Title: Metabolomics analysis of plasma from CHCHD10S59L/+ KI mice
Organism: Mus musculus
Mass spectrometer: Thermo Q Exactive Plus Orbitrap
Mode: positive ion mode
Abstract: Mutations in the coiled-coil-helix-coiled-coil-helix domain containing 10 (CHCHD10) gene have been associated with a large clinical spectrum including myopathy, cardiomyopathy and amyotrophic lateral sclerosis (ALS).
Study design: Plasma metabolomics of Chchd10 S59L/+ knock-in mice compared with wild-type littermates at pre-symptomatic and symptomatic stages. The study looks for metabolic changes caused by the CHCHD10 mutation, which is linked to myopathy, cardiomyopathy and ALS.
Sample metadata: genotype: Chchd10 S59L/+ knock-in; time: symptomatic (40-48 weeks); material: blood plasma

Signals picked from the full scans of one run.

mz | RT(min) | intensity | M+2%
74.072 | 4.85 | 2.4e6 | -
163.057 | 4.93 | 2.1e6 | -
130.098 | 4.95 | 2.1e6 | -
184.116 | 4.96 | 3.0e6 | -
156.121 | 4.96 | 2.4e6 | -
348.149 | 4.98 | 2.1e6 | 2
424.343 | 4.99 | 2.3e6 | -
302.197 | 5.05 | 1.7e7 | 2
192.160 | 5.08 | 6.7e6 | 1
400.343 | 5.10 | 5.0e6 | 4
398.328 | 5.14 | 2.6e6 | -
74.097 | 5.16 | 7.5e6 | -
114.067 | 5.21 | 3.9e6 | -
370.296 | 5.29 | 4.7e6 | 2
372.312 | 5.35 | 2.7e6 | 3
192.160 | 5.35 | 2.6e6 | -
102.128 | 5.41 | 2.7e6 | -
368.281 | 5.41 | 1.7e6 | -
146.093 | 5.45 | 2.1e7 | -
167.093 | 5.72 | 3.4e6 | -
342.140 | 5.85 | 4.7e6 | -
162.076 | 5.85 | 2.6e6 | -
188.071 | 5.91 | 1.7e8 | 1
146.060 | 5.91 | 1.3e7 | 1
118.066 | 5.91 | 8.3e6 | -
159.092 | 5.91 | 6.6e6 | -
144.081 | 5.91 | 6.1e6 | -
170.060 | 5.91 | 2.3e6 | -
132.081 | 5.92 | 3.3e6 | -
130.065 | 5.92 | 1.7e6 | -
205.098 | 5.92 | 8.8e7 | -
209.092 | 5.93 | 3.2e6 | -
227.080 | 5.94 | 4.0e6 | -
249.062 | 5.96 | 3.1e6 | -
202.180 | 6.04 | 7.0e6 | -
230.064 | 6.07 | 1.7e6 | -
420.886 | 6.07 | 1.7e6 | -
227.955 | 6.08 | 1.1e7 | -
364.122 | 6.08 | 2.9e6 | -
90.977 | 6.09 | 1.1e8 | -
567.893 | 6.09 | 3.2e6 | -
500.907 | 6.09 | 1.7e6 | -
634.878 | 6.10 | 2.7e7 | -
702.866 | 6.10 | 2.1e7 | -
770.854 | 6.10 | 1.9e7 | -
804.848 | 6.10 | 4.5e6 | -
736.860 | 6.10 | 3.6e6 | -
226.952 | 6.10 | 3.0e8 | -
158.964 | 6.10 | 1.1e8 | -
200.090 | 6.10 | 4.6e6 | -
363.931 | 6.10 | 3.6e6 | -
430.915 | 6.11 | 7.4e7 | 3
294.940 | 6.11 | 1.3e7 | -
838.842 | 6.11 | 7.1e6 | -
228.956 | 6.11 | 3.9e6 | -
172.095 | 6.11 | 3.1e6 | -
566.890 | 6.11 | 3.4e7 | -
362.927 | 6.12 | 5.8e7 | -
498.902 | 6.12 | 4.3e7 | -
703.869 | 6.12 | 2.4e6 | -
170.079 | 6.12 | 1.8e6 | -
159.968 | 6.12 | 2.3e6 | -
216.923 | 6.17 | 3.2e6 | -
210.051 | 6.24 | 1.5e7 | -
346.026 | 6.24 | 4.4e6 | 2
288.218 | 6.25 | 2.1e6 | -
166.087 | 6.25 | 2.3e7 | -
120.081 | 6.25 | 2.3e7 | -
103.055 | 6.25 | 2.9e6 | -
122.097 | 6.32 | 4.3e6 | -
102.092 | 6.36 | 1.7e6 | -
202.180 | 6.36 | 9.4e7 | -
88.076 | 6.36 | 1.8e6 | -
118.087 | 6.43 | 2.6e6 | -
87.101 | 6.54 | 1.7e6 | -
132.102 | 6.55 | 4.5e7 | -
176.066 | 6.55 | 1.0e7 | -
86.097 | 6.56 | 2.9e7 | -
312.041 | 6.57 | 2.7e6 | -
246.207 | 6.65 | 1.9e6 | -
165.055 | 6.67 | 3.0e6 | -
116.108 | 6.68 | 1.8e6 | -
182.082 | 6.68 | 8.8e6 | -
116.071 | 6.69 | 2.8e6 | -
226.046 | 6.69 | 4.6e6 | -
136.076 | 6.69 | 3.4e6 | -
176.066 | 6.74 | 2.9e6 | -
526.294 | 6.75 | 5.2e6 | -
132.102 | 6.76 | 2.4e7 | -
86.097 | 6.76 | 1.9e7 | -
502.294 | 6.78 | 3.2e6 | -
122.925 | 6.85 | 2.0e7 | 15
206.886 | 6.85 | 8.8e6 | -
290.848 | 6.85 | 7.6e6 | 27
208.884 | 6.85 | 1.9e6 | -
482.326 | 6.86 | 1.7e6 | -
274.874 | 6.86 | 2.8e6 | -
834.603 | 6.87 | 2.6e7 | 17
832.588 | 6.87 | 1.5e7 | -
818.609 | 6.87 | 1.9e6 | -
225.971 | 6.90 | 2.9e6 | 15
480.310 | 6.90 | 2.0e6 | -
830.573 | 6.90 | 2.4e6 | -
848.560 | 6.90 | 7.2e6 | -
820.587 | 6.91 | 2.0e6 | -
849.564 | 6.92 | 3.7e6 | -
133.032 | 6.92 | 3.4e6 | -
810.603 | 6.93 | 7.6e7 | -
809.590 | 6.93 | 1.9e7 | -
150.059 | 6.93 | 1.4e7 | 5
794.609 | 6.93 | 5.7e6 | 25
846.542 | 6.93 | 3.9e6 | -
104.053 | 6.93 | 2.3e6 | -
808.584 | 6.95 | 4.7e7 | -
844.529 | 6.95 | 1.1e7 | -
118.087 | 6.95 | 1.8e6 | -
478.294 | 6.95 | 5.6e6 | 5
806.572 | 6.96 | 1.7e8 | -
792.593 | 6.96 | 4.3e6 | -
828.554 | 6.96 | 4.0e6 | -
796.587 | 6.96 | 3.2e6 | -
118.087 | 6.96 | 1.8e6 | -
76.077 | 6.97 | 4.8e7 | -
77.080 | 6.97 | 1.7e6 | -
151.144 | 6.97 | 1.3e7 | -
260.186 | 6.99 | 2.0e6 | -
820.528 | 7.00 | 1.5e7 | -
804.555 | 7.00 | 7.1e6 | -
118.087 | 7.00 | 2.2e6 | -
782.572 | 7.01 | 1.7e8 | -
454.294 | 7.01 | 6.1e6 | 4
812.619 | 7.02 | 3.3e7 | 21
768.593 | 7.02 | 7.2e6 | 15
780.557 | 7.02 | 1.5e7 | -
815.637 | 7.04 | 2.6e6 | 15
106.087 | 7.05 | 2.2e6 | -
800.619 | 7.06 | 6.6e6 | 20
822.541 | 7.06 | 3.0e6 | -
798.603 | 7.06 | 2.0e6 | -
98.985 | 7.10 | 1.8e6 | -
786.603 | 7.11 | 3.6e8 | 19
824.559 | 7.11 | 6.8e6 | -
784.588 | 7.12 | 1.4e8 | -
782.572 | 7.12 | 4.1e7 | -
770.572 | 7.13 | 2.6e6 | -
118.087 | 7.14 | 2.3e6 | -
343.296 | 7.14 | 2.1e6 | -
772.588 | 7.15 | 1.4e7 | -
798.543 | 7.16 | 3.9e6 | -
144.066 | 7.17 | 1.7e6 | -
760.585 | 7.17 | 2.4e8 | 10
148.097 | 7.17 | 1.5e7 | -
146.081 | 7.17 | 7.8e6 | -
184.074 | 7.18 | 1.2e7 | -
125.000 | 7.18 | 3.8e6 | -
98.985 | 7.18 | 2.6e6 | -
116.071 | 7.18 | 2.6e6 | -
758.572 | 7.20 | 5.4e8 | -
756.557 | 7.20 | 1.3e7 | -
746.608 | 7.20 | 4.6e6 | -
118.087 | 7.21 | 1.8e6 | -
780.554 | 7.22 | 1.7e7 | -
796.528 | 7.22 | 8.6e6 | -
746.571 | 7.22 | 4.3e6 | -
744.593 | 7.22 | 3.0e6 | -
781.056 | 7.22 | 1.8e6 | -
744.557 | 7.23 | 3.6e6 | -
732.556 | 7.25 | 1.5e7 | -
730.541 | 7.28 | 2.7e6 | -
772.528 | 7.28 | 1.8e6 | 17
734.572 | 7.29 | 3.2e7 | 11
138.055 | 7.37 | 3.7e7 | 1
134.082 | 7.37 | 2.4e6 | -
706.541 | 7.37 | 2.4e6 | 13
88.076 | 7.39 | 1.9e6 | -
150.113 | 7.42 | 8.7e7 | 1
172.095 | 7.42 | 5.0e7 | 1
132.102 | 7.42 | 7.3e6 | -
116.071 | 7.44 | 2.8e6 | -
246.171 | 7.51 | 7.8e6 | 1
164.129 | 7.53 | 2.2e6 | -
72.082 | 7.56 | 4.7e7 | -
162.050 | 7.56 | 3.7e6 | -
118.087 | 7.57 | 4.6e7 | 1
86.097 | 7.66 | 4.3e6 | -
102.092 | 7.71 | 1.7e6 | -
130.087 | 7.76 | 1.2e7 | -
282.121 | 7.86 | 6.9e6 | -
678.473 | 7.93 | 3.6e6 | -
194.139 | 8.02 | 1.8e6 | -
232.155 | 8.03 | 4.4e7 | 1
106.087 | 8.04 | 1.9e6 | -
105.105 | 8.07 | 3.6e6 | -
60.082 | 8.09 | 4.8e6 | -
58.066 | 8.09 | 3.0e6 | -
104.108 | 8.09 | 9.9e8 | -
146.081 | 8.10 | 3.8e6 | -
105.112 | 8.11 | 4.2e7 | -
104.119 | 8.12 | 4.7e6 | -
88.076 | 8.13 | 1.8e6 | -
650.441 | 8.17 | 5.9e6 | 9
186.088 | 8.23 | 1.1e7 | 2
106.087 | 8.24 | 1.9e6 | -
132.102 | 8.31 | 2.1e6 | -
811.672 | 8.35 | 9.0e6 | -
813.687 | 8.35 | 7.5e6 | 14
74.097 | 8.37 | 2.4e6 | -
128.071 | 8.46 | 1.7e6 | -
58.066 | 8.48 | 1.7e6 | -
162.138 | 8.49 | 2.0e6 | -
120.066 | 8.49 | 1.4e7 | 1
74.061 | 8.50 | 5.8e6 | -
102.056 | 8.50 | 5.1e6 | -
164.030 | 8.50 | 2.3e6 | -
160.133 | 8.50 | 5.1e8 | -
161.131 | 8.51 | 2.0e6 | -
58.066 | 8.51 | 2.0e6 | -
134.082 | 8.53 | 2.9e6 | -
88.076 | 8.56 | 2.0e6 | -
150.113 | 8.56 | 8.1e6 | -
137.071 | 8.57 | 1.9e7 | -
130.087 | 8.68 | 2.0e7 | -
218.139 | 8.72 | 5.3e7 | -
106.087 | 8.74 | 1.8e6 | -
703.577 | 8.79 | 3.1e7 | 10
725.559 | 8.80 | 3.7e6 | -
701.561 | 8.82 | 1.2e7 | -
723.544 | 8.83 | 2.5e6 | -
118.062 | 8.84 | 5.7e6 | -
90.056 | 8.85 | 1.7e7 | -
689.562 | 8.86 | 4.4e6 | 9
216.098 | 8.86 | 3.2e6 | -
116.071 | 8.91 | 1.8e8 | -
70.066 | 8.91 | 3.5e7 | -
117.074 | 8.93 | 1.1e7 | -
83.061 | 8.97 | 1.8e6 | -
106.051 | 8.98 | 6.5e6 | 1
203.140 | 8.98 | 1.6e6 | -
232.093 | 9.00 | 2.0e6 | -
132.066 | 9.11 | 1.4e7 | -
86.061 | 9.11 | 1.8e6 | -
118.087 | 9.23 | 1.1e8 | -
72.082 | 9.23 | 1.3e7 | -
569.345 | 9.27 | 4.3e6 | 2
568.341 | 9.28 | 1.3e7 | -
204.044 | 9.30 | 2.0e6 | 6
148.061 | 9.31 | 9.9e6 | 1
130.050 | 9.31 | 2.7e6 | -
544.341 | 9.34 | 2.1e7 | -
524.372 | 9.37 | 8.0e7 | 5
546.356 | 9.37 | 1.0e7 | -
184.074 | 9.37 | 2.5e6 | 1
76.040 | 9.39 | 2.0e6 | -
522.357 | 9.42 | 4.4e7 | -
246.109 | 9.46 | 1.8e6 | -
510.357 | 9.47 | 1.8e6 | -
146.118 | 9.48 | 6.1e7 | 1
552.404 | 9.48 | 2.4e6 | -
480.346 | 9.48 | 2.0e6 | -
206.127 | 9.49 | 6.5e6 | -
570.357 | 9.49 | 2.2e6 | -
58.066 | 9.50 | 2.9e6 | -
85.029 | 9.50 | 8.1e6 | -
145.050 | 9.50 | 5.0e6 | -
205.121 | 9.50 | 4.9e6 | -
83.061 | 9.50 | 2.1e6 | -
204.123 | 9.51 | 9.4e8 | -
407.240 | 9.51 | 1.5e7 | 3
116.071 | 9.51 | 3.4e6 | -
144.102 | 9.51 | 3.3e6 | -
133.061 | 9.52 | 3.5e6 | -
116.071 | 9.53 | 3.1e6 | -
520.341 | 9.54 | 8.5e7 | 5
176.129 | 9.54 | 5.1e6 | -
572.372 | 9.54 | 2.3e6 | 10
542.323 | 9.54 | 4.3e6 | 5
104.108 | 9.55 | 2.3e6 | -
550.388 | 9.56 | 8.4e6 | 7
83.061 | 9.56 | 1.7e6 | -
538.388 | 9.57 | 5.4e6 | 6
590.323 | 9.57 | 3.6e6 | 7
116.071 | 9.57 | 3.0e6 | -
568.341 | 9.58 | 1.1e8 | 6
518.323 | 9.58 | 4.1e6 | -
496.341 | 9.59 | 1.5e8 | 4
184.074 | 9.59 | 4.9e6 | -
114.067 | 9.60 | 1.7e6 | -
699.412 | 9.60 | 4.5e6 | 12
627.411 | 9.61 | 7.8e6 | 7
154.059 | 9.63 | 3.5e6 | -
136.048 | 9.63 | 2.2e6 | -
83.061 | 9.63 | 1.9e6 | -
132.077 | 9.64 | 4.9e8 | -
263.147 | 9.64 | 1.5e7 | -
525.287 | 9.64 | 2.2e6 | -
90.056 | 9.64 | 1.0e7 | -
675.411 | 9.65 | 9.1e6 | -
114.067 | 9.65 | 6.4e6 | -
133.074 | 9.65 | 5.4e6 | -
548.373 | 9.65 | 5.0e6 | 8
544.341 | 9.66 | 9.0e7 | -
655.442 | 9.66 | 2.8e7 | 7
524.372 | 9.67 | 3.2e8 | 6
677.426 | 9.67 | 2.2e6 | -
546.356 | 9.69 | 3.6e7 | 4
494.326 | 9.69 | 4.6e6 | -
104.108 | 9.69 | 3.4e6 | -
653.427 | 9.70 | 3.6e6 | -
141.066 | 9.70 | 2.4e6 | -
104.071 | 9.71 | 1.5e7 | -
104.108 | 9.73 | 3.0e6 | -
522.356 | 9.74 | 3.0e8 | -
106.087 | 9.77 | 1.7e6 | -
510.357 | 9.77 | 1.6e7 | -
169.059 | 9.78 | 4.3e6 | -
101.072 | 9.80 | 2.9e6 | -
130.050 | 9.80 | 6.6e7 | 1
84.045 | 9.80 | 1.1e7 | -
147.077 | 9.81 | 1.1e8 | 1
651.411 | 9.81 | 2.2e6 | -
542.323 | 9.82 | 2.5e7 | -
558.297 | 9.82 | 2.4e6 | 11
171.077 | 9.82 | 2.3e6 | -
520.341 | 9.82 | 5.0e8 | 5
508.341 | 9.84 | 3.0e6 | -
104.108 | 9.88 | 4.5e6 | -
496.341 | 9.88 | 8.3e8 | 5
184.074 | 9.88 | 4.4e6 | -
118.087 | 9.88 | 3.1e6 | -
146.082 | 9.89 | 6.6e6 | -
534.297 | 9.91 | 2.0e6 | -
518.323 | 9.91 | 1.4e7 | -
83.061 | 9.94 | 1.9e6 | -
132.077 | 9.94 | 1.1e7 | -
494.326 | 9.96 | 4.1e7 | -
516.307 | 9.96 | 2.0e6 | -
262.166 | 9.97 | 1.2e7 | 1
248.150 | 9.99 | 2.3e6 | -
482.325 | 9.99 | 7.4e6 | 4
508.377 | 10.02 | 5.1e6 | 5
88.076 | 10.03 | 1.9e6 | -
106.087 | 10.03 | 1.7e6 | -
176.165 | 10.06 | 2.3e6 | -
116.071 | 10.07 | 3.0e6 | -
122.097 | 10.08 | 2.5e6 | -
163.110 | 10.09 | 4.7e6 | -
132.077 | 10.09 | 3.1e6 | -
162.113 | 10.09 | 1.3e9 | 1
323.218 | 10.09 | 7.7e6 | -
58.066 | 10.09 | 4.7e6 | -
103.040 | 10.09 | 2.4e6 | -
116.071 | 10.10 | 2.9e6 | -
468.310 | 10.11 | 6.9e6 | 5
58.066 | 10.11 | 5.1e6 | -
102.092 | 10.11 | 4.6e6 | -
59.073 | 10.11 | 1.8e6 | -
162.058 | 10.12 | 2.7e6 | -
58.066 | 10.13 | 4.9e6 | -
118.053 | 10.13 | 1.7e6 | -
279.192 | 10.13 | 1.9e7 | -
102.092 | 10.13 | 2.4e6 | -
59.073 | 10.14 | 1.7e6 | -
118.100 | 10.15 | 6.7e6 | -
58.066 | 10.15 | 5.2e6 | -
118.122 | 10.15 | 2.0e6 | -
58.066 | 10.16 | 4.7e6 | -
116.071 | 10.16 | 2.8e6 | -
257.148 | 10.16 | 9.2e6 | -
482.362 | 10.16 | 4.6e6 | -
83.061 | 10.16 | 2.0e6 | -
122.097 | 10.17 | 2.5e6 | -
118.087 | 10.18 | 1.2e9 | -
138.055 | 10.18 | 7.0e7 | -
235.166 | 10.18 | 4.0e7 | 1
140.068 | 10.18 | 5.0e6 | -
119.084 | 10.18 | 5.0e6 | -
158.118 | 10.18 | 4.3e6 | -
104.108 | 10.18 | 2.2e6 | -
255.134 | 10.18 | 1.7e6 | -
58.066 | 10.18 | 5.7e6 | -
59.074 | 10.18 | 1.8e6 | -
248.150 | 10.26 | 4.5e6 | -
176.129 | 10.29 | 3.2e6 | 2
132.077 | 10.30 | 4.4e6 | -
141.066 | 10.33 | 1.4e7 | -
83.061 | 10.34 | 2.1e6 | -
267.135 | 10.35 | 1.7e6 | -
144.102 | 10.36 | 7.9e7 | -
129.066 | 10.36 | 3.3e6 | -
198.088 | 10.41 | 4.3e6 | -
132.102 | 10.44 | 7.0e6 | -
175.108 | 10.50 | 9.8e6 | 1
204.124 | 10.61 | 1.9e6 | -
179.005 | 10.72 | 5.1e7 | -
166.087 | 10.72 | 4.5e6 | -
138.055 | 10.72 | 3.0e7 | -
198.085 | 10.76 | 1.7e7 | -
113.071 | 10.76 | 3.8e6 | -
214.059 | 10.76 | 2.5e6 | 10
70.066 | 10.76 | 2.3e6 | -
